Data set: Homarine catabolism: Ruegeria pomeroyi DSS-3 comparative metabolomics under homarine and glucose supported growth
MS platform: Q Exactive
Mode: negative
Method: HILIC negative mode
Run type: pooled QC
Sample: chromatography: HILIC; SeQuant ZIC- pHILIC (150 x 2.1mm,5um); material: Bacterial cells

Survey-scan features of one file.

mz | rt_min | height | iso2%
120.0191 | 2.23 | 4.4e4 | -
204.0885 | 2.23 | 3.9e4 | -
188.0570 | 2.23 | 3.5e4 | -
228.0886 | 2.23 | 3.4e4 | -
118.0035 | 2.23 | 3.3e4 | -
148.0696 | 2.23 | 3.3e4 | -
99.0439 | 2.23 | 3.1e4 | -
66.0085 | 2.25 | 2.3e5 | -
178.0263 | 2.25 | 2.2e5 | -
163.0616 | 2.25 | 1.8e5 | -
122.0348 | 2.25 | 1.6e5 | -
177.0773 | 2.25 | 9.3e4 | -
84.0191 | 2.25 | 7.0e4 | -
140.0455 | 2.25 | 6.8e4 | -
139.0502 | 2.25 | 6.4e4 | -
160.0620 | 2.25 | 6.3e4 | -
90.0085 | 2.25 | 6.2e4 | -
98.0347 | 2.25 | 6.0e4 | -
126.0297 | 2.25 | 5.2e4 | -
110.0235 | 2.25 | 4.8e4 | -
151.0615 | 2.25 | 4.4e4 | -
112.0392 | 2.25 | 4.0e4 | -
148.0619 | 2.25 | 3.7e4 | -
191.0568 | 2.25 | 3.5e4 | -
117.0545 | 2.25 | 3.4e4 | -
94.0285 | 2.25 | 3.4e4 | -
193.0724 | 2.25 | 3.2e4 | -
187.0972 | 2.25 | 3.2e4 | -
141.0659 | 2.25 | 3.0e4 | -
88.9868 | 2.26 | 4.9e4 | -
272.8832 | 2.28 | 4.7e4 | -
144.9744 | 2.28 | 4.0e4 | -
100.9448 | 2.30 | 2.1e5 | -
215.0995 | 2.30 | 3.8e4 | -
188.0922 | 2.33 | 1.0e5 | -
156.9955 | 2.33 | 3.8e4 | -
61.0149 | 2.36 | 7.8e4 | -
150.0299 | 2.36 | 6.3e4 | -
183.0667 | 2.36 | 4.7e4 | -
156.0557 | 2.36 | 3.9e4 | -
